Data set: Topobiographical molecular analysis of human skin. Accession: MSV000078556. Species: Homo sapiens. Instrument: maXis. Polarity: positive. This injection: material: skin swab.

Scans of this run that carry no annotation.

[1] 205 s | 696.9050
133.085 [21] 177.110 [9] 199.093 [4] 261.129 [6] 305.157 [8] 349.183 [6] 393.209 [9] 437.231 [13] 438.238 [5] 481.263 [9] 525.284 [7] 569.318 [4] 655.353 [4] 685.914 [15] 686.409 [13] 686.914 [7] 688.388 [12] 688.885 [6] 689.380 [4] 694.422 [61] 694.924 [47] 696.898 [100]

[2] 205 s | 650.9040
113.059 [9] 133.085 [40] 155.068 [7] 177.111 [11] 199.096 [7] 239.146 [7] 261.130 [12] 287.149 [7] 305.156 [17] 349.181 [12] 393.209 [10] 437.231 [19] 481.261 [17] 525.286 [12] 569.320 [8] 633.368 [9] 641.881 [51] 642.383 [31] 642.883 [9] 644.358 [30] 644.856 [22] 650.897 [100]

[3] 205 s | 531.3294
111.042 [12] 133.083 [18] 134.095 [11] 155.069 [11] 188.129 [9] 266.173 [9] 293.170 [10] 301.166 [9] 315.688 [12] 316.177 [9] 393.207 [10] 421.228 [9] 437.237 [9] 496.301 [11] 522.811 [54] 523.313 [27] 524.305 [11] 525.291 [20] 525.791 [33] 526.294 [17] 529.251 [10] 531.325 [100]

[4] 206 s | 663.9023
131.070 [2] 133.085 [15] 137.058 [3] 155.069 [2] 177.110 [5] 201.113 [2] 243.124 [2] 283.174 [2] 287.148 [2] 305.156 [2] 327.197 [2] 349.180 [3] 393.207 [4] 419.226 [2] 437.232 [3] 481.262 [4] 609.306 [2] 655.382 [11] 655.884 [7] 656.385 [3] 662.340 [2] 663.896 [100]

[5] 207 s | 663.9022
111.044 [4] 131.070 [5] 133.085 [13] 137.058 [2] 177.111 [8] 195.125 [3] 199.095 [2] 239.147 [3] 261.132 [4] 305.157 [2] 331.174 [3] 349.183 [4] 393.204 [4] 437.233 [4] 481.261 [4] 525.287 [4] 569.313 [3] 633.383 [3] 655.382 [10] 655.884 [11] 662.366 [3] 663.895 [100]

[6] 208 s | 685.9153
111.043 [4] 131.069 [5] 133.085 [25] 155.070 [3] 177.110 [7] 195.123 [3] 199.094 [3] 243.120 [3] 261.128 [4] 283.177 [4] 305.155 [3] 327.201 [3] 331.175 [4] 349.181 [7] 393.208 [5] 437.234 [6] 481.261 [6] 525.286 [3] 677.394 [12] 677.896 [5] 678.398 [6] 685.909 [100]

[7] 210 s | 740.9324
133.085 [28] 175.094 [5] 177.111 [14] 199.097 [4] 239.145 [7] 243.117 [4] 283.173 [8] 305.158 [5] 327.201 [4] 393.209 [6] 415.254 [6] 419.225 [4] 437.229 [11] 481.257 [11] 525.284 [9] 729.934 [6] 730.434 [10] 732.416 [8] 732.907 [5] 738.446 [58] 738.949 [58] 740.925 [100]

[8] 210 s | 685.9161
109.063 [3] 131.068 [3] 133.085 [14] 137.058 [4] 175.097 [3] 177.112 [10] 261.130 [4] 327.194 [3] 331.169 [3] 349.180 [7] 353.212 [3] 393.207 [4] 437.237 [4] 463.251 [3] 481.259 [5] 525.286 [5] 569.311 [5] 677.396 [7] 677.894 [4] 683.381 [4] 684.378 [6] 685.906 [100]

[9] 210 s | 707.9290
111.043 [2] 133.085 [19] 134.088 [3] 175.097 [2] 177.110 [5] 195.122 [2] 221.136 [2] 239.148 [4] 261.129 [2] 283.173 [4] 287.145 [3] 349.182 [3] 371.228 [2] 393.210 [2] 437.234 [4] 481.260 [3] 525.287 [4] 569.315 [3] 699.411 [6] 699.911 [3] 700.409 [2] 707.923 [100]

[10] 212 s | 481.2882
131.069 [10] 133.085 [96] 177.113 [48] 195.122 [23] 221.137 [25] 239.147 [18] 243.121 [8] 265.163 [9] 283.174 [22] 287.146 [13] 327.202 [30] 331.174 [12] 357.874 [11] 360.209 [9] 371.228 [20] 415.254 [33] 416.253 [12] 459.276 [29] 466.941 [10] 473.935 [9] 479.253 [9] 481.284 [100]

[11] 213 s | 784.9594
111.043 [4] 133.085 [22] 175.097 [4] 177.111 [12] 221.136 [5] 327.198 [6] 331.175 [4] 415.256 [4] 419.227 [5] 437.237 [6] 463.252 [5] 481.262 [10] 525.287 [12] 569.316 [7] 570.318 [4] 743.415 [4] 773.955 [11] 774.460 [6] 776.944 [6] 782.474 [61] 782.977 [51] 784.951 [100]

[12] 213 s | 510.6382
133.084 [100] 137.057 [15] 177.111 [53] 221.137 [23] 239.149 [22] 243.123 [15] 283.176 [15] 327.199 [21] 393.208 [15] 415.251 [21] 437.235 [36] 459.281 [31] 481.260 [31] 495.960 [27] 496.298 [15] 501.967 [64] 502.302 [33] 503.287 [95] 503.954 [30] 507.312 [34] 508.607 [26] 508.960 [77]

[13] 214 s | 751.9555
113.060 [2] 133.085 [20] 177.111 [5] 239.145 [3] 243.124 [2] 283.173 [2] 305.153 [3] 327.200 [3] 331.175 [2] 349.182 [3] 393.211 [2] 419.228 [4] 437.230 [4] 438.236 [2] 481.262 [3] 525.280 [5] 569.320 [2] 729.939 [2] 743.437 [6] 743.929 [5] 744.433 [3] 751.947 [100]

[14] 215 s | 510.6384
133.085 [100] 177.111 [75] 195.122 [20] 221.136 [28] 239.148 [25] 254.144 [13] 283.172 [26] 287.147 [22] 327.200 [43] 343.203 [17] 358.209 [15] 371.225 [38] 375.201 [16] 415.250 [25] 437.236 [14] 459.279 [35] 481.272 [14] 495.957 [17] 503.298 [24] 503.614 [19] 508.598 [18] 508.960 [16]

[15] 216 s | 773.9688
131.071 [3] 133.084 [21] 137.058 [5] 177.112 [7] 185.111 [3] 195.118 [3] 221.143 [4] 305.152 [4] 327.198 [3] 393.211 [3] 415.252 [5] 437.234 [6] 438.236 [3] 481.265 [6] 525.290 [3] 613.341 [4] 765.454 [3] 765.941 [4] 765.988 [3] 770.922 [3] 771.421 [5] 773.960 [100]

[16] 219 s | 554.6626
133.085 [56] 134.088 [8] 177.111 [27] 221.137 [15] 239.147 [11] 283.174 [13] 327.201 [12] 371.226 [8] 415.254 [12] 437.235 [9] 459.280 [9] 503.308 [9] 545.660 [11] 545.996 [15] 547.315 [16] 547.647 [10] 551.334 [23] 551.671 [18] 552.002 [13] 552.634 [8] 552.985 [33] 554.659 [100]

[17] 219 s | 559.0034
133.085 [62] 177.111 [29] 305.152 [20] 393.212 [30] 437.237 [20] 481.260 [32] 546.332 [18] 547.316 [27] 551.335 [38] 551.668 [35] 552.002 [26] 552.987 [60] 553.321 [100] 553.651 [60] 554.322 [21] 554.648 [67] 554.980 [91] 555.325 [33] 555.652 [20] 555.997 [20] 557.011 [22] 557.344 [34]

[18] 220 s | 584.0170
133.086 [39] 177.110 [19] 221.138 [14] 349.179 [18] 371.227 [13] 415.253 [17] 481.261 [18] 525.291 [16] 547.328 [13] 569.319 [13] 575.014 [20] 575.344 [33] 575.679 [18] 576.665 [25] 576.997 [25] 577.332 [22] 580.686 [40] 581.018 [59] 581.353 [26] 581.680 [11] 581.979 [11] 582.337 [100]

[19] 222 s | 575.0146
133.085 [100] 177.110 [68] 265.168 [23] 331.171 [39] 349.186 [52] 393.206 [28] 394.204 [28] 459.282 [24] 481.259 [54] 525.287 [39] 561.981 [62] 566.349 [30] 567.659 [76] 567.989 [34] 568.673 [24] 569.327 [98] 569.660 [75] 569.995 [29] 570.321 [38] 570.664 [25] 572.988 [48] 573.338 [81]

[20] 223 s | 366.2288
129.091 [3] 132.053 [3] 135.077 [3] 163.079 [3] 175.135 [3] 175.143 [3] 179.104 [3] 195.097 [33] 211.099 [4] 234.067 [4] 262.137 [4] 269.133 [5] 270.106 [3] 278.157 [3] 330.200 [4] 333.211 [3] 341.236 [3] 348.210 [12] 363.208 [3] 363.241 [3] 364.206 [4] 366.224 [100]

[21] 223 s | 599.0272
133.086 [33] 177.110 [26] 221.139 [10] 243.121 [10] 283.172 [12] 305.153 [9] 327.204 [10] 349.180 [10] 415.253 [12] 437.237 [13] 503.307 [12] 525.297 [18] 569.320 [10] 584.005 [11] 590.023 [13] 591.340 [16] 595.361 [18] 595.698 [18] 596.663 [15] 597.012 [50] 597.348 [30] 599.020 [100]

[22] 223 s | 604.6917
133.084 [36] 177.111 [21] 349.181 [19] 393.204 [27] 437.231 [21] 481.256 [23] 525.290 [17] 569.314 [46] 590.352 [20] 591.289 [15] 591.338 [22] 597.017 [60] 597.347 [30] 598.673 [48] 599.016 [42] 599.355 [20] 600.344 [16] 601.039 [17] 602.334 [16] 602.685 [100] 603.025 [79] 604.687 [99]

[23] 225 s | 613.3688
113.062 [14] 133.084 [46] 195.119 [16] 221.137 [16] 245.135 [14] 283.173 [21] 309.192 [13] 327.197 [20] 503.300 [13] 504.316 [13] 547.334 [13] 569.325 [17] 584.009 [14] 584.676 [15] 598.690 [14] 604.359 [15] 606.696 [13] 609.852 [13] 610.032 [22] 610.373 [13] 611.691 [18] 613.361 [100]

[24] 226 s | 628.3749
133.086 [42] 177.111 [30] 209.080 [61] 217.095 [11] 239.146 [14] 327.199 [16] 351.193 [16] 371.222 [18] 415.254 [13] 417.154 [19] 463.257 [12] 503.304 [11] 614.340 [11] 622.349 [14] 624.715 [17] 625.046 [20] 625.370 [19] 625.620 [11] 626.012 [12] 626.361 [38] 626.700 [48] 628.373 [100]

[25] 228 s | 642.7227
133.084 [53] 177.107 [35] 283.172 [47] 285.162 [47] 297.059 [49] 305.158 [42] 309.189 [41] 371.235 [47] 387.223 [38] 429.200 [38] 438.249 [37] 481.261 [42] 525.295 [47] 540.318 [35] 564.579 [37] 613.349 [37] 639.354 [37] 639.730 [47] 639.863 [35] 640.108 [100] 640.371 [82] 641.046 [72]

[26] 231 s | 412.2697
97.965 [9] 127.073 [9] 131.041 [9] 150.058 [11] 153.052 [9] 173.100 [9] 175.091 [9] 177.112 [16] 202.056 [9] 211.096 [10] 217.090 [9] 218.133 [10] 291.126 [11] 295.107 [9] 340.105 [10] 358.203 [9] 375.207 [13] 379.256 [9] 395.210 [12] 396.199 [9] 409.260 [12] 412.268 [100]

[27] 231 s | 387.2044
91.056 [9] 95.084 [14] 107.082 [8] 123.079 [12] 139.109 [13] 143.076 [8] 156.010 [7] 191.071 [8] 192.071 [12] 211.171 [9] 223.079 [8] 243.207 [19] 261.221 [30] 279.229 [58] 285.070 [12] 308.256 [16] 322.152 [9] 331.232 [7] 336.251 [53] 353.190 [11] 354.264 [100] 387.199 [17]

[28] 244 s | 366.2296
133.083 [47] 147.049 [49] 148.916 [40] 195.096 [40] 197.090 [57] 199.200 [47] 210.158 [68] 214.134 [49] 228.120 [40] 256.016 [49] 267.154 [72] 280.150 [45] 281.162 [64] 282.124 [43] 285.164 [51] 291.182 [43] 293.187 [43] 295.226 [47] 303.180 [45] 309.197 [100] 341.090 [45] 364.272 [47]

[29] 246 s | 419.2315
157.084 [20] 171.099 [12] 181.052 [11] 183.101 [7] 190.107 [7] 213.111 [65] 214.112 [13] 217.142 [15] 227.126 [47] 231.125 [22] 232.123 [8] 245.136 [52] 261.111 [8] 383.087 [7] 383.204 [28] 384.206 [9] 385.211 [8] 387.232 [25] 388.250 [7] 401.216 [100] 402.220 [34] 403.222 [12]

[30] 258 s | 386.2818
95.086 [11] 107.085 [8] 157.080 [8] 175.077 [8] 177.122 [8] 187.192 [8] 213.120 [8] 227.126 [12] 233.077 [9] 236.099 [9] 245.202 [9] 258.170 [8] 277.203 [8] 282.144 [8] 340.270 [9] 350.211 [9] 352.252 [11] 353.199 [10] 367.127 [10] 383.192 [8] 384.245 [24] 386.280 [100]

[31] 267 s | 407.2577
95.044 [5] 121.039 [10] 123.048 [5] 123.079 [7] 139.049 [7] 171.109 [7] 175.071 [5] 215.189 [6] 217.146 [10] 217.983 [6] 227.109 [5] 229.142 [8] 240.161 [9] 271.175 [6] 365.094 [9] 369.221 [13] 371.243 [10] 387.241 [12] 389.242 [5] 405.193 [10] 405.223 [8] 407.252 [100]

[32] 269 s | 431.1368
113.020 [9] 151.112 [10] 198.043 [9] 198.152 [9] 227.122 [15] 231.090 [9] 270.235 [14] 287.056 [24] 297.166 [9] 298.239 [14] 311.058 [9] 315.051 [10] 340.049 [11] 344.099 [9] 357.063 [16] 395.244 [16] 395.276 [19] 399.234 [10] 401.084 [28] 411.250 [13] 429.242 [18] 431.133 [100]

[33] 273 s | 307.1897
109.100 [5] 118.063 [6] 131.089 [8] 137.060 [6] 169.190 [6] 180.082 [7] 185.076 [7] 221.147 [6] 222.032 [7] 226.097 [9] 235.170 [5] 238.103 [7] 249.125 [6] 266.209 [5] 273.190 [5] 287.166 [8] 287.203 [5] 289.194 [6] 289.251 [6] 291.189 [5] 305.168 [14] 307.187 [100]

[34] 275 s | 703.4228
149.091 [5] 168.106 [5] 173.126 [6] 177.090 [5] 207.115 [5] 240.231 [87] 241.234 [28] 255.173 [5] 301.284 [100] 302.284 [20] 307.271 [8] 322.191 [7] 356.189 [5] 359.024 [6] 362.241 [5] 365.273 [11] 425.120 [7] 533.919 [5] 546.812 [6] 575.001 [5] 665.350 [5] 665.418 [7]

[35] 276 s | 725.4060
123.066 [7] 130.069 [11] 155.093 [8] 167.071 [11] 167.107 [9] 240.232 [15] 241.235 [11] 250.869 [8] 262.216 [19] 263.220 [11] 321.200 [12] 323.266 [100] 324.267 [30] 343.292 [25] 365.275 [21] 366.281 [8] 385.902 [10] 425.112 [19] 472.965 [8] 543.113 [7] 554.333 [8] 630.994 [7]

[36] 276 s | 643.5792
109.103 [8] 133.085 [10] 177.109 [8] 185.081 [8] 191.066 [7] 207.137 [7] 227.130 [7] 233.770 [9] 240.230 [100] 241.231 [19] 262.160 [7] 301.283 [16] 302.290 [12] 317.675 [7] 343.293 [68] 344.294 [16] 345.297 [10] 359.213 [7] 361.194 [8] 508.260 [7] 511.204 [9] 643.572 [14]

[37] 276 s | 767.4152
126.050 [12] 133.104 [7] 141.055 [7] 215.069 [7] 233.101 [7] 235.814 [9] 240.231 [45] 307.273 [15] 343.296 [21] 356.272 [7] 365.135 [23] 365.276 [100] 366.133 [13] 366.281 [25] 367.134 [9] 367.278 [8] 425.120 [13] 451.099 [7] 500.290 [7] 699.022 [8] 765.365 [9] 765.426 [8]

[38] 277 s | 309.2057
97.068 [7] 117.067 [7] 123.007 [7] 135.012 [8] 135.082 [7] 161.135 [8] 165.111 [6] 179.115 [6] 199.180 [8] 223.138 [7] 224.119 [6] 226.163 [8] 257.187 [8] 262.229 [7] 274.094 [7] 275.118 [7] 277.081 [8] 279.110 [7] 287.122 [8] 301.190 [9] 307.192 [14] 309.202 [100]

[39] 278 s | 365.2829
93.042 [16] 117.086 [16] 119.063 [14] 121.038 [32] 125.090 [15] 139.104 [18] 157.115 [16] 172.104 [14] 193.160 [17] 209.115 [14] 229.069 [14] 233.168 [15] 238.183 [15] 251.064 [16] 267.170 [15] 275.300 [17] 285.231 [16] 304.137 [15] 320.174 [17] 345.239 [23] 349.210 [100] 350.213 [33]

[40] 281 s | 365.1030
94.073 [3] 97.068 [3] 105.029 [3] 141.064 [4] 159.064 [3] 159.087 [4] 161.016 [3] 169.025 [3] 170.003 [4] 172.112 [3] 196.142 [3] 209.157 [3] 217.136 [4] 240.113 [4] 272.214 [3] 311.149 [4] 335.046 [6] 349.195 [3] 350.068 [8] 351.073 [5] 363.176 [5] 365.098 [100]

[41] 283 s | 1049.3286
114.102 [6] 136.079 [6] 169.094 [10] 177.095 [7] 209.085 [7] 242.225 [6] 293.176 [7] 335.045 [13] 343.113 [8] 350.073 [8] 365.097 [100] 366.101 [17] 501.278 [7] 603.345 [6] 653.682 [7] 707.204 [31] 708.211 [24] 709.203 [12] 828.207 [6] 849.965 [7] 863.728 [6] 946.300 [7]

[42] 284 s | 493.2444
105.084 [5] 119.046 [5] 119.085 [5] 133.104 [6] 158.033 [5] 176.126 [6] 185.013 [5] 200.231 [5] 206.036 [6] 207.100 [5] 211.102 [6] 215.174 [6] 221.159 [5] 283.154 [8] 285.181 [5] 368.190 [6] 430.232 [5] 440.157 [5] 456.235 [6] 475.233 [5] 490.301 [6] 493.241 [100]

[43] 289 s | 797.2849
109.098 [4] 135.045 [5] 171.086 [5] 245.146 [4] 261.102 [4] 261.150 [4] 278.144 [4] 279.156 [4] 280.127 [4] 363.208 [6] 365.134 [100] 365.193 [5] 366.138 [20] 366.186 [4] 367.134 [7] 367.195 [4] 425.082 [13] 455.129 [26] 456.134 [6] 456.550 [4] 483.215 [4] 530.336 [4]

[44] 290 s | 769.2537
109.062 [10] 123.046 [11] 179.109 [11] 219.141 [10] 243.154 [10] 301.155 [11] 335.219 [100] 336.218 [20] 336.292 [11] 337.104 [79] 337.230 [13] 338.106 [24] 396.238 [11] 410.051 [11] 425.084 [25] 426.090 [16] 438.216 [11] 455.132 [65] 456.143 [11] 600.010 [11] 650.377 [11] 668.697 [11]

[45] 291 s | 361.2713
105.033 [11] 115.092 [7] 120.076 [7] 151.068 [7] 151.097 [7] 163.075 [30] 163.114 [8] 173.115 [17] 177.119 [7] 181.118 [8] 189.120 [7] 194.128 [9] 225.180 [8] 226.215 [100] 227.224 [10] 247.201 [8] 291.198 [8] 298.233 [8] 307.185 [8] 332.695 [12] 342.165 [8] 359.231 [11]

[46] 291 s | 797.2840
117.075 [9] 133.090 [13] 145.071 [12] 168.103 [12] 210.106 [11] 228.062 [10] 261.150 [10] 262.047 [10] 361.234 [10] 365.135 [100] 366.137 [32] 367.143 [12] 376.184 [10] 403.105 [20] 410.064 [11] 425.083 [18] 440.101 [17] 449.247 [10] 455.128 [52] 456.129 [10] 794.922 [12] 795.384 [12]

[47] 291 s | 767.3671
135.077 [10] 149.098 [9] 153.074 [10] 164.101 [10] 171.117 [11] 282.160 [9] 335.171 [13] 335.217 [100] 336.219 [36] 337.103 [92] 337.231 [9] 338.106 [20] 425.087 [13] 455.128 [63] 456.133 [17] 485.293 [9] 496.809 [10] 512.081 [9] 535.338 [9] 631.362 [11] 746.457 [10] 765.386 [17]

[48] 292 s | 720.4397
91.049 [10] 120.063 [11] 151.039 [9] 163.066 [11] 183.085 [9] 211.154 [9] 243.136 [10] 288.288 [100] 289.292 [23] 329.097 [12] 342.073 [13] 385.087 [17] 387.082 [10] 388.081 [11] 403.101 [68] 421.906 [10] 433.145 [76] 434.150 [17] 435.155 [11] 457.769 [9] 685.250 [9] 718.896 [9]

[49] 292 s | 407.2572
93.042 [3] 94.052 [4] 101.057 [3] 109.066 [4] 121.040 [11] 121.085 [4] 122.042 [4] 135.109 [3] 139.045 [3] 182.123 [4] 207.100 [3] 237.171 [3] 243.126 [4] 284.144 [4] 340.090 [3] 347.122 [4] 348.145 [4] 388.209 [3] 389.241 [16] 390.246 [7] 392.270 [4] 407.252 [100]

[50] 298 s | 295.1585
103.055 [26] 105.066 [15] 107.085 [9] 108.080 [9] 109.100 [11] 120.056 [9] 121.099 [19] 126.095 [9] 131.047 [100] 133.070 [9] 135.079 [21] 149.095 [9] 163.076 [20] 163.147 [54] 164.149 [32] 166.120 [60] 167.123 [14] 213.094 [10] 237.150 [11] 275.201 [14] 275.259 [19] 293.218 [11]

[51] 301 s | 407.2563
95.084 [7] 107.076 [8] 121.037 [32] 143.086 [6] 156.990 [8] 158.143 [6] 217.095 [7] 227.064 [6] 239.156 [9] 249.115 [7] 250.155 [6] 265.139 [6] 293.143 [7] 305.129 [6] 312.111 [6] 366.145 [8] 371.264 [7] 389.241 [36] 390.243 [8] 391.269 [8] 401.914 [7] 407.253 [100]

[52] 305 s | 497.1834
144.072 [58] 161.067 [68] 167.105 [55] 179.070 [55] 187.156 [55] 198.116 [53] 208.174 [63] 241.125 [53] 291.155 [63] 294.196 [58] 297.163 [66] 338.172 [55] 359.182 [66] 437.151 [61] 445.316 [58] 447.332 [61] 460.279 [100] 463.311 [55] 478.246 [55] 478.316 [63] 495.247 [82] 495.284 [79]

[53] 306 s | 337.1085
131.118 [51] 145.095 [56] 153.098 [47] 160.137 [49] 177.127 [49] 178.998 [42] 211.122 [47] 217.115 [53] 229.157 [42] 257.108 [44] 289.130 [44] 293.129 [44] 294.172 [49] 297.146 [29] 311.048 [49] 317.253 [51] 334.217 [42] 335.181 [100] 335.215 [67]

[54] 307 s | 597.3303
97.100 [4] 125.095 [3] 126.104 [3] 133.100 [3] 135.054 [4] 143.119 [3] 168.103 [3] 199.046 [4] 229.154 [3] 277.187 [3] 289.119 [4] 299.302 [4] 338.190 [4] 355.117 [4] 368.221 [4] 369.172 [3] 390.253 [4] 478.290 [3] 594.332 [4] 595.282 [4] 595.346 [23] 597.325 [100]

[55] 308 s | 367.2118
95.084 [9] 107.080 [7] 119.066 [9] 121.040 [14] 141.071 [7] 145.099 [8] 147.055 [12] 153.088 [8] 165.062 [13] 209.194 [7] 219.050 [8] 223.126 [8] 239.150 [10] 259.206 [7] 266.251 [7] 275.204 [7] 309.216 [8] 343.115 [7] 349.208 [16] 349.255 [10] 365.135 [100] 367.209 [75]

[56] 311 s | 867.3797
107.051 [4] 109.098 [4] 119.084 [8] 120.094 [5] 155.088 [4] 171.115 [4] 211.154 [4] 268.264 [18] 335.184 [4] 371.317 [4] 437.190 [8] 451.319 [5] 452.268 [5] 453.164 [100] 453.270 [7] 454.172 [31] 454.348 [4] 455.162 [10] 455.268 [8] 475.186 [4] 585.994 [4] 740.473 [4]

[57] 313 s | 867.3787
129.050 [10] 161.112 [9] 171.099 [9] 189.092 [11] 193.116 [9] 247.083 [12] 323.273 [9] 327.216 [10] 375.209 [9] 437.193 [12] 438.174 [11] 438.186 [10] 441.297 [9] 451.286 [9] 453.168 [100] 454.168 [22] 455.174 [11] 456.173 [9] 517.065 [10] 591.024 [9] 864.524 [11] 865.484 [16]

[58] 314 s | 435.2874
105.065 [10] 119.084 [19] 120.089 [8] 121.038 [15] 122.067 [6] 135.080 [10] 147.061 [6] 150.061 [5] 236.098 [6] 251.118 [6] 263.139 [6] 347.178 [6] 399.274 [6] 415.209 [11] 416.209 [10] 417.279 [26] 418.117 [7] 421.343 [6] 433.149 [9] 433.216 [6] 433.256 [9] 435.281 [100]

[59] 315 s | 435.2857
97.027 [5] 119.086 [14] 120.157 [5] 121.040 [6] 135.076 [6] 144.086 [6] 163.104 [6] 177.088 [5] 227.031 [6] 246.053 [6] 249.056 [6] 290.074 [5] 415.212 [8] 417.194 [6] 417.278 [19] 418.278 [8] 419.138 [5] 423.684 [6] 433.150 [6] 433.207 [12] 433.269 [6] 435.284 [100]

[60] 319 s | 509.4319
109.067 [6] 117.071 [6] 117.097 [6] 119.087 [10] 139.104 [5] 141.107 [5] 184.122 [6] 200.136 [6] 200.167 [5] 207.137 [6] 228.168 [5] 229.088 [6] 239.178 [5] 255.879 [5] 257.188 [5] 265.177 [6] 266.207 [100] 267.163 [5] 267.215 [12] 366.240 [5] 419.675 [5] 507.295 [7]

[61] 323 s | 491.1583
105.032 [15] 149.058 [16] 160.990 [3] 197.007 [3] 249.044 [7] 267.052 [3] 334.095 [100] 335.099 [11] 336.096 [4] 371.079 [9] 372.086 [3] 389.088 [5] 475.105 [18] 476.112 [8] 488.323 [6] 489.324 [3]

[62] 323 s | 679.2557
105.067 [8] 109.060 [8] 143.072 [8] 149.059 [14] 152.145 [8] 199.133 [8] 256.032 [8] 283.043 [9] 304.130 [9] 337.100 [35] 338.116 [14] 365.135 [100] 365.229 [13] 366.138 [25] 412.251 [8] 446.668 [8] 503.712 [8] 521.287 [8] 567.346 [8] 622.423 [9] 659.407 [9] 676.556 [10]

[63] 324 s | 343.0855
105.033 [91] 106.036 [31] 149.059 [100] 150.061 [11] 150.984 [11] 153.986 [10] 163.076 [30] 168.996 [9] 194.970 [9] 195.010 [11] 227.124 [16] 239.001 [15] 240.992 [8] 265.015 [31] 266.010 [12] 267.014 [21] 283.025 [26] 285.026 [15] 287.018 [11] 327.209 [7] 341.084 [20] 343.082 [89]
